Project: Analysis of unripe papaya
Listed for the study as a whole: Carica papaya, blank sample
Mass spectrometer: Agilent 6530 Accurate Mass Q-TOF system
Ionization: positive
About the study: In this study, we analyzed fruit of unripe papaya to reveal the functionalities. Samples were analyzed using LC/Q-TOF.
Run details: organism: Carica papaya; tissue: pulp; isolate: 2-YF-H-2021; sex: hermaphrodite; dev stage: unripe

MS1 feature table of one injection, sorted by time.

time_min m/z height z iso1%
38.45 851.245 1.8e3 - -
38.45 444.391 1.6e3 - -
38.45 343.281 1.5e3 - -
38.46 244.188 1.8e3 - -
38.47 758.216 3.2e3 - -
38.47 664.457 1.4e3 - -
38.47 228.194 3.2e3 - -
38.47 726.618 2.0e3 - -
38.47 760.215 1.9e3 1 58
38.47 761.579 1.5e3 - -
38.48 816.646 2.2e3 - -
38.48 489.392 1.6e3 - -
38.48 937.660 2.0e3 - -
38.48 433.327 1.6e3 - -
38.48 682.625 1.8e3 - -
38.48 740.628 1.4e3 - -
38.50 427.374 3.2e3 - -
38.50 163.133 2.1e3 - -
38.50 698.586 1.9e3 - -
38.50 760.585 1.8e3 - -
38.50 433.334 1.7e3 - -
38.50 444.397 1.5e3 - -
38.50 682.634 1.5e3 - -
38.50 781.603 1.4e3 - -
38.52 712.599 2.0e3 - -
38.52 279.159 1.9e3 - -
38.52 616.464 1.4e3 - -
38.53 798.641 1.5e3 - -
38.54 816.645 2.5e3 - -
38.54 628.373 1.7e3 - -
38.55 392.286 2.6e3 - -
38.55 489.394 1.6e3 - -
38.55 254.207 1.5e3 - -
38.55 832.631 1.4e3 1 54
38.55 760.576 1.8e3 - -
38.56 427.368 3.0e3 - -
38.56 226.179 2.2e3 - -
38.56 698.584 1.9e3 - -
38.57 244.189 1.5e3 - -
38.57 130.050 1.4e3 - -
38.58 427.371 3.1e3 - -
38.58 398.230 2.8e3 1 30
38.58 670.556 2.2e3 - -
38.58 312.359 1.5e3 - -
38.59 239.128 3.9e3 1 21
38.59 759.217 2.6e3 - -
38.59 628.373 2.1e3 - -
38.60 340.391 2.2e3 - -
38.60 684.576 1.9e3 - -
38.60 726.615 2.0e3 - -
38.61 758.217 3.4e3 - -
38.61 798.638 1.3e3 - -
38.62 740.631 1.5e3 - -
38.62 279.157 2.1e3 - -
38.64 572.424 2.5e3 1 32
38.64 683.626 1.5e3 - -
38.65 284.299 1.7e3 - -
38.65 433.330 1.8e3 - -
38.65 640.582 4.2e3 1 50
38.65 427.373 3.2e3 1 45
38.66 279.156 2.2e3 - -
38.66 823.507 2.2e3 - -
38.66 788.600 1.8e3 - -
38.68 494.561 2.1e3 - -
38.70 698.582 1.8e3 - -
38.71 689.501 2.2e3 - -
38.71 683.630 1.6e3 - -
38.72 729.515 1.6e3 - -
38.72 781.598 1.3e3 - -
38.72 744.577 1.9e3 1 59
38.72 709.426 1.4e3 - -
38.73 515.330 1.7e3 - -
38.73 586.435 1.4e3 - -
38.74 702.515 1.6e3 - -
38.75 112.086 1.5e3 - -
38.76 279.158 2.1e3 - -
38.76 684.577 1.6e3 - -
38.77 1039.306 1.7e3 - -
38.77 312.359 1.4e3 - -
38.77 1042.307 1.3e3 - -
38.78 760.214 2.5e3 - -
38.78 1003.278 2.6e3 - -
38.80 682.628 2.9e3 - -
38.80 340.390 2.3e3 - -
38.81 1041.306 1.6e3 - -
38.83 172.096 1.8e3 - -
38.83 512.417 1.8e3 - -
38.84 700.559 2.3e3 - -
38.84 1040.308 1.8e3 - -
38.85 155.151 1.4e3 - -
38.85 761.214 1.3e3 - -
38.87 610.572 1.7e3 1 42
38.87 846.687 2.3e3 - -
38.88 781.589 1.3e3 - -
38.89 1003.288 2.3e3 - -
38.89 823.517 1.6e3 1 65
38.89 254.208 1.3e3 - -
38.90 1004.279 1.4e3 - -
38.90 415.042 3.8e3 - -
38.91 488.398 2.8e3 1 34
38.91 244.190 1.5e3 - -
38.92 172.098 1.6e3 - -
38.92 1039.316 1.4e3 - -
38.93 656.535 2.6e3 1 48
38.93 823.511 1.8e3 - -
38.93 882.638 1.3e3 - -
38.93 922.010 4.1e3 1 23
38.93 663.461 1.9e3 - -
38.93 590.440 1.5e3 - -
38.93 700.567 1.3e3 - -
38.93 704.513 1.3e3 1 37
38.95 1041.309 1.4e3 - -
38.95 781.582 1.3e3 - -
38.96 682.627 3.0e3 - -
38.96 823.502 1.4e3 - -
38.96 489.394 1.3e3 - -
38.97 1003.279 2.2e3 - -
38.98 279.158 2.7e3 - -
38.98 590.769 1.4e3 - -
38.98 823.505 1.4e3 - -
38.99 572.436 1.4e3 - -
38.99 781.592 1.3e3 1 56
39.00 1039.305 1.5e3 - -
39.00 244.188 1.4e3 - -
39.01 312.361 1.3e3 - -
39.01 612.502 2.0e3 1 45
39.01 663.456 1.8e3 - -
39.01 684.580 1.5e3 - -
39.01 172.099 1.4e3 - -
39.03 740.628 1.3e3 - -
39.05 239.127 3.8e3 1 21
39.06 502.407 1.4e3 - -
39.09 568.471 2.3e3 - -
39.09 444.392 1.5e3 - -
39.13 616.462 1.4e3 1 31
39.14 524.448 2.0e3 1 33
39.16 172.096 2.0e3 - -
39.16 428.377 1.3e3 - -
39.17 377.266 3.6e3 1 26
39.17 447.345 1.7e3 1 46
39.19 663.459 1.8e3 - -
39.19 846.683 1.3e3 - -
39.20 586.435 1.4e3 - -
39.21 59.058 1.3e3 - -
39.24 480.421 2.6e3 - -
39.24 698.591 1.9e3 - -
39.25 761.213 1.5e3 - -
39.26 392.361 1.6e3 - -
39.26 684.571 1.7e3 - -
39.26 696.637 1.6e3 - -
39.29 436.396 3.0e3 - -
39.30 312.359 1.4e3 - -
39.31 758.216 3.5e3 - -
39.31 447.345 1.5e3 - -
39.33 628.373 2.2e3 - -
39.33 392.367 2.8e3 1 33
39.34 528.414 1.3e3 - -
39.35 663.460 1.6e3 - -
39.43 771.610 2.8e3 - -
39.44 279.157 2.0e3 - -
39.45 172.096 2.3e3 - -
39.45 377.264 1.5e3 - -
39.45 516.421 1.7e3 - -
39.46 656.540 1.3e3 - -
39.48 684.557 2.7e3 - -
39.48 670.554 2.3e3 - -
39.48 312.358 1.5e3 - -
39.48 714.583 1.5e3 - -
39.49 488.391 3.8e3 - -
39.49 752.599 3.5e3 1 59
39.49 712.601 2.1e3 1 60
39.49 656.533 1.4e3 - -
39.50 740.630 1.7e3 - -
39.50 158.081 1.3e3 - -
39.51 163.130 2.5e3 - -
39.51 663.463 2.0e3 - -
39.53 726.615 2.5e3 - -
39.53 489.394 1.5e3 - -
39.53 572.439 1.3e3 - -
39.54 698.585 2.4e3 1 55
39.54 760.573 1.7e3 - -
39.54 244.189 1.6e3 - -
39.54 230.246 1.6e3 - -
39.54 447.344 1.4e3 - -
39.55 727.615 1.4e3 - -
39.57 130.050 1.8e3 - -
39.58 685.559 1.4e3 1 58
39.60 663.470 2.1e3 - -
39.60 753.614 1.3e3 - -
39.60 115.085 2.6e3 - -
39.60 130.158 2.0e3 - -
39.60 600.453 1.6e3 - -
39.63 449.335 1.5e3 - -
39.63 600.444 1.3e3 - -
39.64 452.320 1.4e3 - -
39.66 312.359 1.4e3 - -
39.66 664.471 1.5e3 1 31
39.67 600.450 1.3e3 - -
39.68 740.630 1.3e3 - -
39.69 600.448 1.6e3 - -
